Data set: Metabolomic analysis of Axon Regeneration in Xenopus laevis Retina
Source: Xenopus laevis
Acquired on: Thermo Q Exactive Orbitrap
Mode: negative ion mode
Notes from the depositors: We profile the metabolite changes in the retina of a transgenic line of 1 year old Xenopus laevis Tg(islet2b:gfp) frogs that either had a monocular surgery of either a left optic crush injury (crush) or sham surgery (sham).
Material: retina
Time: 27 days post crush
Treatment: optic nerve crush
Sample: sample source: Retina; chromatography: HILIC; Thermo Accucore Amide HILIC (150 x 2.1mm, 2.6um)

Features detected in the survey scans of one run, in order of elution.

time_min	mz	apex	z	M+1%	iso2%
1.49	209.8333	1.5e4	-	-	-
1.49	124.9829	1.5e4	-	-	-
1.49	235.9259	1.5e4	-	-	-
1.49	215.8766	1.5e4	-	-	-
1.49	206.9212	1.5e4	-	-	-
1.49	247.8922	1.5e4	-	-	-
1.49	245.8360	1.4e4	-	-	-
1.49	223.9116	1.4e4	-	-	-
1.49	148.0064	1.4e4	-	-	-
1.49	143.8641	1.3e4	-	-	-
1.49	276.8678	1.3e4	-	-	-
1.49	277.1307	1.2e4	-	-	-
1.49	159.8859	1.1e4	-	-	-
1.49	249.0992	1.1e4	-	-	-
1.49	257.8192	1.1e4	-	-	-
1.49	257.7681	1.0e4	-	-	-
1.49	196.8924	9.9e3	-	-	-
1.49	255.8221	9.8e3	-	-	-
1.49	135.9699	9.1e3	-	-	-
1.49	149.9118	8.7e3	-	-	-
1.49	263.1151	8.7e3	-	-	-
1.49	183.8476	8.6e3	-	-	-
1.49	172.8671	8.5e3	-	-	-
1.49	170.8832	8.5e3	-	-	-
1.49	226.9089	8.4e3	-	-	-
1.49	247.8331	8.3e3	-	-	-
1.49	328.1280	7.9e3	-	-	-
1.49	158.8458	7.6e3	-	-	-
1.49	153.8990	7.3e3	-	-	-
1.49	214.1346	7.2e3	-	-	-
1.49	232.8584	7.0e3	-	-	-
1.49	231.9314	6.3e3	-	-	-
1.49	370.8392	6.3e3	-	-	-
1.49	175.9805	6.1e3	-	-	-
1.49	236.0806	6.1e3	-	-	-
1.49	209.9486	5.6e3	-	-	-
1.49	253.8429	5.5e3	-	-	-
1.49	246.8949	5.4e3	-	-	-
1.49	353.8490	5.3e3	-	-	-
1.49	124.8900	5.3e3	-	-	-
1.49	227.7935	5.1e3	-	-	-
1.49	298.9431	5.1e3	-	-	-
1.49	232.7637	4.9e3	-	-	-
1.49	184.9017	4.8e3	-	-	-
1.49	209.9186	4.8e3	-	-	-
1.49	369.8423	4.8e3	-	-	-
1.49	144.8926	4.7e3	-	-	-
1.49	230.7660	4.6e3	-	-	-
1.49	343.8202	4.6e3	-	-	-
1.49	242.8874	4.3e3	-	-	-
1.49	217.8737	4.3e3	-	-	-
1.49	161.8414	4.2e3	-	-	-
1.49	210.8836	4.1e3	-	-	-
1.49	278.8649	4.1e3	-	-	-
1.49	117.0182	4.0e3	-	-	-
1.49	115.0025	3.7e3	-	-	-
1.49	333.7915	3.7e3	-	-	-
1.49	87.7206	3.6e3	-	-	-
1.49	291.8995	3.6e3	-	-	-
1.49	234.8555	3.5e3	-	-	-
1.49	247.8534	3.2e3	-	-	-
1.49	176.8362	3.2e3	-	-	-
1.49	199.8230	2.9e3	-	-	-
1.49	231.9434	2.8e3	-	-	-
1.49	198.8895	2.7e3	-	-	-
1.49	166.8908	2.7e3	-	-	-
1.51	248.9604	4.9e4	-	-	-
1.51	114.0162	4.9e4	-	-	-
1.51	221.8001	4.1e4	-	-	-
1.51	244.8067	2.9e4	-	-	-
1.51	316.9479	2.6e4	-	-	-
1.51	119.9458	1.8e4	-	-	-
1.51	197.9626	1.7e4	-	-	-
1.51	384.9355	1.2e4	-	-	-
1.51	196.9464	1.2e4	-	-	-
1.51	265.8773	1.1e4	-	-	-
1.51	162.9390	1.1e4	-	-	-
1.51	182.8960	1.1e4	-	-	-
1.51	264.9345	9.4e3	-	-	-
1.51	123.9009	9.3e3	-	-	-
1.51	325.1844	9.1e3	-	-	-
1.51	186.1030	9.0e3	-	-	-
1.51	103.9187	8.9e3	-	-	-
1.51	332.9220	8.8e3	-	-	-
1.51	200.1188	8.3e3	-	-	-
1.51	188.9325	8.0e3	-	-	-
1.51	244.8969	7.8e3	-	-	-
1.51	145.9487	7.1e3	-	-	-
1.51	311.1688	7.0e3	-	-	-
1.51	265.9508	6.9e3	-	-	-
1.51	170.9434	6.7e3	-	-	-
1.51	145.9408	6.5e3	-	-	-
1.51	176.8166	5.7e3	-	-	-
1.51	238.9316	5.4e3	-	-	-
1.51	108.9344	5.4e3	-	-	-
1.51	336.8588	5.4e3	-	-	-
1.51	252.9162	5.4e3	-	-	-
1.51	305.9633	5.3e3	-	-	-
1.51	121.9429	5.2e3	-	-	-
1.51	216.8215	5.2e3	-	-	-
1.51	235.8907	5.0e3	-	-	-
1.51	360.8105	4.9e3	-	-	-
1.51	173.0843	4.7e3	-	-	-
1.51	156.8726	4.7e3	-	-	-
1.51	333.9382	4.6e3	-	-	-
1.51	452.9230	4.6e3	-	-	-
1.51	275.9060	4.6e3	-	-	-
1.51	400.9094	4.3e3	-	-	-
1.51	201.8212	4.3e3	-	-	-
1.51	520.9102	4.3e3	-	-	-
1.51	339.2000	4.3e3	-	-	-
1.51	161.8643	4.0e3	-	-	-
1.51	259.8163	3.9e3	-	-	-
1.51	98.9056	3.9e3	-	-	-
1.51	216.8712	3.8e3	-	-	-
1.51	148.9055	3.8e3	-	-	-
1.51	161.8842	3.7e3	-	-	-
1.51	154.9227	3.6e3	-	-	-
1.51	125.8991	3.4e3	-	-	-
1.51	306.9194	3.4e3	-	-	-
1.51	269.9066	3.3e3	-	-	-
1.51	228.9938	3.3e3	-	-	-
1.51	335.8622	3.2e3	-	-	-
1.51	259.8777	3.2e3	-	-	-
1.51	272.8553	3.1e3	-	-	-
1.51	335.7884	3.0e3	-	-	-
1.51	258.8294	3.0e3	-	-	-
1.51	172.9405	2.8e3	-	-	-
1.51	161.8490	2.8e3	-	-	-
1.51	163.8719	2.8e3	-	-	-
1.51	359.8136	2.7e3	-	-	-
1.55	92.0057	5.0e4	-	-	-
1.55	102.9556	6.9e3	-	-	-
1.55	128.8769	2.7e3	-	-	-
1.56	198.8078	1.8e4	-	-	-
1.56	241.7577	4.5e3	-	-	-
1.56	228.8206	3.4e3	-	-	-
1.67	207.9182	5.5e4	-	-	-
1.67	114.0162	5.4e4	-	-	-
1.67	186.8970	5.2e4	-	-	-
1.67	240.9019	5.1e4	-	-	-
1.67	224.9085	4.9e4	-	-	-
1.67	136.8609	4.9e4	-	-	-
1.67	210.8669	4.7e4	-	-	-
1.67	197.8893	4.6e4	-	-	-
1.67	248.9604	4.6e4	-	-	-
1.67	421.2269	4.3e4	-	-	-
1.67	185.8650	4.3e4	-	-	-
1.67	186.0013	4.1e4	-	-	-
1.67	237.8861	4.1e4	-	-	-
1.67	128.9585	3.9e4	-	-	-
1.67	180.8989	3.9e4	-	-	-
1.67	164.8353	3.6e4	-	-	-
1.67	205.8392	3.2e4	-	-	-
1.67	93.0066	3.1e4	-	-	-
1.67	146.9376	2.8e4	-	-	-
1.67	138.8591	2.8e4	-	-	-
1.67	242.8993	2.5e4	-	-	-
1.67	213.9162	2.4e4	-	-	-
1.67	213.8827	2.2e4	-	-	-
1.67	195.9054	2.1e4	-	-	-
1.67	141.8671	1.9e4	-	-	-
1.67	159.8778	1.9e4	-	-	-
1.67	188.8941	1.8e4	-	-	-
1.67	68.9944	1.8e4	-	-	-
1.67	170.8700	1.8e4	-	-	-
1.67	142.8956	1.7e4	-	-	-
1.67	119.9458	1.6e4	-	-	-
1.67	316.9479	1.6e4	-	-	-
1.67	168.8862	1.6e4	-	-	-
1.67	206.9212	1.4e4	-	-	-
1.67	148.0064	1.4e4	-	-	-
1.67	196.9464	1.4e4	-	-	-
1.67	199.8863	1.4e4	-	-	-
1.67	172.8671	1.4e4	-	-	-
1.67	212.8641	1.3e4	-	-	-
1.67	161.8748	1.3e4	-	-	-
1.67	182.8960	1.3e4	-	-	-
1.67	235.9259	1.3e4	-	-	-
1.67	197.9627	1.3e4	-	-	-
1.67	122.8928	1.1e4	-	-	-
1.67	255.7706	1.1e4	-	-	-
1.67	264.9345	1.1e4	-	-	-
1.67	257.8191	1.1e4	-	-	-
1.67	102.9556	1.0e4	-	-	-
1.67	159.8859	1.0e4	-	-	-
1.67	384.9355	9.9e3	-	-	-
1.67	143.8641	9.9e3	-	-	-
1.67	292.8964	9.9e3	-	-	-
1.67	253.7726	9.8e3	-	-	-
1.67	124.9829	9.8e3	-	-	-
1.67	277.1307	9.7e3	-	-	-
1.67	249.0992	9.7e3	-	-	-
1.67	179.9020	9.2e3	-	-	-
1.67	258.9159	9.1e3	-	-	-
1.67	265.8773	9.0e3	-	-	-
1.67	325.1845	8.3e3	-	-	-
1.67	196.8924	8.2e3	-	-	-
1.67	188.9325	8.0e3	-	-	-
1.67	158.8458	7.9e3	-	-	-
1.67	223.9116	7.8e3	-	-	-
1.67	332.9220	7.4e3	-	-	-
1.67	183.8476	7.1e3	-	-	-
1.67	178.8147	7.0e3	-	-	-
1.67	257.7679	6.9e3	-	-	-
1.67	275.9061	6.8e3	-	-	-
1.67	186.8635	6.6e3	-	-	-
1.67	231.9314	6.6e3	-	-	-
1.67	236.0806	6.5e3	-	-	-
1.67	145.9488	6.4e3	-	-	-
1.67	336.8590	6.3e3	-	-	-
1.67	170.8832	6.1e3	-	-	-
1.67	231.0707	5.9e3	-	-	-
1.67	145.9407	5.7e3	-	-	-
1.67	176.8166	5.7e3	-	-	-
1.67	170.9434	5.5e3	-	-	-
1.67	263.1150	5.4e3	-	-	-
1.67	307.9608	5.1e3	-	-	-
1.67	161.8415	5.0e3	-	-	-
1.67	179.8830	4.9e3	-	-	-
1.67	244.8968	4.9e3	-	-	-
1.67	305.9633	4.7e3	-	-	-
1.67	353.8490	4.6e3	-	-	-
1.67	370.8392	4.6e3	-	-	-
1.67	343.8202	4.5e3	-	-	-
1.67	124.8899	4.4e3	-	-	-
1.67	184.9017	4.4e3	-	-	-
1.67	161.8843	4.2e3	-	-	-
1.67	126.8799	4.2e3	-	-	-
1.67	181.8992	4.0e3	-	-	-
1.67	498.7839	3.8e3	-	-	-
1.67	88.0027	3.6e3	-	-	-
1.67	378.1503	2.9e3	-	-	-
1.67	156.8726	2.9e3	-	-	-
1.67	333.7917	2.8e3	-	-	-
1.69	255.8220	1.3e4	-	-	-
1.69	200.1188	6.1e3	-	-	-
1.81	185.8650	2.6e4	-	-	-
1.81	139.0009	2.5e4	-	-	-
1.81	207.9181	2.1e4	-	-	-
1.81	197.8892	2.1e4	-	-	-
1.81	186.0012	2.1e4	-	-	-
1.81	210.8668	1.7e4	-	-	-
1.81	240.9019	1.7e4	-	-	-
1.81	224.9084	1.5e4	-	-	-
1.81	255.7706	1.2e4	-	-	-
1.81	142.8956	1.2e4	-	-	-
1.81	237.8860	1.1e4	-	-	-
1.81	168.8862	1.0e4	-	-	-
1.81	213.9161	8.6e3	-	-	-
1.81	195.9054	7.5e3	-	-	-
1.81	231.9314	6.9e3	-	-	-
1.81	206.9212	6.3e3	-	-	-
1.81	257.7679	5.9e3	-	-	-
1.81	243.9028	5.7e3	-	-	-
1.81	199.8863	5.5e3	-	-	-
1.81	212.8640	5.5e3	-	-	-
1.81	159.8659	3.5e3	-	-	-
1.81	191.9309	3.0e3	-	-	-
1.83	137.0081	3.4e4	-	-	-
1.83	180.9723	3.3e4	-	-	-
1.83	114.0162	2.6e4	-	-	-
1.83	186.8970	2.4e4	-	-	-
1.83	248.9604	2.1e4	-	-	-
1.83	146.9650	1.9e4	-	-	-
1.83	128.9585	1.9e4	-	-	-
1.83	146.9376	1.5e4	-	-	-
1.83	141.8670	1.5e4	-	-	-
1.83	196.8107	1.4e4	-	-	-
1.83	159.8778	1.4e4	-	-	-
1.83	188.8608	1.4e4	-	-	-
1.83	316.9479	1.1e4	-	-	-
1.83	213.8826	1.0e4	-	-	-
1.83	253.7725	9.4e3	-	-	-
1.83	186.1029	8.7e3	-	-	-
1.83	161.8748	8.6e3	-	-	-
1.83	143.8641	8.1e3	-	-	-
1.83	188.8940	7.8e3	-	-	-
1.83	384.9355	7.2e3	-	-	-
1.83	258.9158	6.6e3	-	-	-
1.83	119.9458	6.4e3	-	-	-
1.83	264.9345	5.4e3	-	-	-
1.83	332.9220	5.1e3	-	-	-
1.83	265.8772	5.1e3	-	-	-
1.83	122.8929	5.0e3	-	-	-
1.83	186.8634	4.6e3	-	-	-
1.83	196.8923	4.1e3	-	-	-
1.83	156.8726	3.7e3	-	-	-
1.83	163.9279	3.6e3	-	-	-
1.83	195.8054	3.6e3	-	-	-
1.83	215.8767	3.5e3	-	-	-
1.83	192.9281	3.2e3	-	-	-
1.83	145.9487	2.8e3	-	-	-
1.84	148.9055	2.6e3	-	-	-
1.86	105.9592	9.9e3	-	-	-
1.90	169.8334	4.4e3	-	-	-
1.91	198.8078	2.2e4	-	-	-
1.91	144.9908	1.5e4	-	-	-
1.91	255.8221	1.5e4	-	-	-
1.91	138.0045	7.8e3	-	-	-
1.91	238.9315	4.1e3	-	-	-
1.91	121.9429	3.6e3	-	-	-
1.91	123.9101	3.6e3	-	-	-
1.93	136.8609	5.5e4	-	-	-
1.93	92.0058	5.1e4	-	-	-
1.93	193.8150	4.8e4	-	-	-
1.93	185.8650	3.5e4	-	-	-
1.93	180.9723	3.5e4	-	-	-
1.93	180.8989	2.9e4	-	-	-
1.93	139.0009	2.9e4	-	-	-
1.93	186.0013	2.9e4	-	-	-
1.93	68.9944	2.3e4	-	-	-
1.93	207.9181	2.2e4	-	-	-
1.93	129.9747	2.2e4	-	-	-
1.93	248.9604	1.9e4	-	-	-
1.93	142.8956	1.6e4	-	-	-
1.93	257.8192	1.6e4	-	-	-
1.93	176.8165	1.4e4	-	-	-
1.93	235.9259	1.4e4	-	-	-
1.93	141.8671	1.3e4	-	-	-
1.93	190.9998	1.2e4	-	-	-
1.93	305.9633	1.0e4	-	-	-
1.93	316.9479	9.7e3	-	-	-
1.93	182.8960	9.3e3	-	-	-
1.93	102.9556	9.2e3	-	-	-
1.93	135.9699	9.2e3	-	-	-
1.93	161.8415	8.2e3	-	-	-
1.93	249.0992	7.7e3	-	-	-
1.93	82.9528	6.9e3	-	-	-
1.93	183.8476	6.8e3	-	-	-
1.93	168.8862	6.7e3	-	-	-
1.93	196.9464	6.3e3	-	-	-
1.93	206.0123	5.6e3	-	-	-
1.93	264.9345	5.0e3	-	-	-
1.93	232.7634	4.7e3	-	-	-
1.93	215.8681	4.7e3	-	-	-
1.93	335.8620	4.3e3	-	-	-
1.93	159.8442	4.2e3	-	-	-
1.93	195.8054	4.2e3	-	-	-
1.93	234.7613	4.1e3	-	-	-
1.93	181.8992	3.5e3	-	-	-
1.93	145.9487	3.4e3	-	-	-
1.93	171.8700	2.9e3	-	-	-
1.93	353.8491	2.8e3	-	-	-
2.02	190.9278	3.8e4	-	-	-
2.02	159.8685	3.7e4	-	-	-
2.02	191.8544	2.4e4	-	-	-
2.02	198.8078	1.4e4	-	-	-
2.02	201.8210	1.3e4	-	-	-
2.02	203.8191	4.6e3	-	-	-
2.05	82.9528	9.8e3	-	-	-
2.07	167.8358	6.6e3	-	-	-
2.07	200.8712	4.1e3	-	-	-
2.07	148.9053	3.9e3	-	-	-
2.07	197.9225	2.9e3	-	-	-
2.09	105.9592	1.4e4	-	-	-
2.11	180.8990	5.3e4	-	-	-
2.11	205.8392	5.2e4	-	-	-
2.11	180.8116	5.1e4	-	-	-
2.11	138.8591	5.0e4	-	-	-
2.11	186.0014	5.0e4	1	6	-
2.11	185.8651	4.5e4	-	-	-
2.11	170.8701	4.1e4	-	-	-
2.11	248.9605	3.9e4	-	-	-
2.11	189.9310	3.9e4	-	-	-
2.11	82.9706	3.8e4	-	-	-
2.11	128.9585	3.7e4	-	-	-
2.11	421.2269	3.6e4	1	26	-
2.11	158.8458	3.5e4	-	-	-
2.11	129.9748	3.4e4	-	-	-
2.11	233.8082	3.3e4	-	-	-
2.11	68.9944	2.9e4	-	-	-
2.11	135.9700	2.7e4	-	-	-
2.11	164.0040	2.6e4	-	-	-
2.11	207.9182	2.6e4	-	-	-
2.11	172.8671	2.5e4	-	-	-
2.11	190.9998	2.2e4	-	-	-
2.11	114.0163	2.1e4	-	-	-
2.11	212.8843	2.0e4	-	-	-
2.11	210.8669	2.0e4	-	-	-
2.11	141.8671	1.8e4	-	-	-
2.11	146.9650	1.8e4	-	-	-
2.11	179.9021	1.7e4	-	-	-
2.11	307.9608	1.6e4	-	-	-
2.11	143.8642	1.6e4	-	-	-
2.11	183.8477	1.6e4	-	-	-
2.11	182.8960	1.6e4	-	-	-
2.11	263.1152	1.4e4	-	-	-
2.11	186.8970	1.3e4	-	-	-
2.11	249.0993	1.3e4	1	12	-
2.11	144.8939	1.2e4	-	-	-
2.11	224.8032	1.2e4	-	-	-
2.11	173.0843	1.1e4	-	-	-
2.11	231.0708	1.1e4	-	-	-
2.11	146.9074	1.1e4	-	-	-
2.11	102.9556	1.1e4	-	-	-
2.11	119.9459	9.6e3	-	-	-
2.11	196.9464	9.4e3	-	-	-
2.11	188.9325	9.2e3	-	-	-
2.11	238.8581	8.9e3	-	-	-
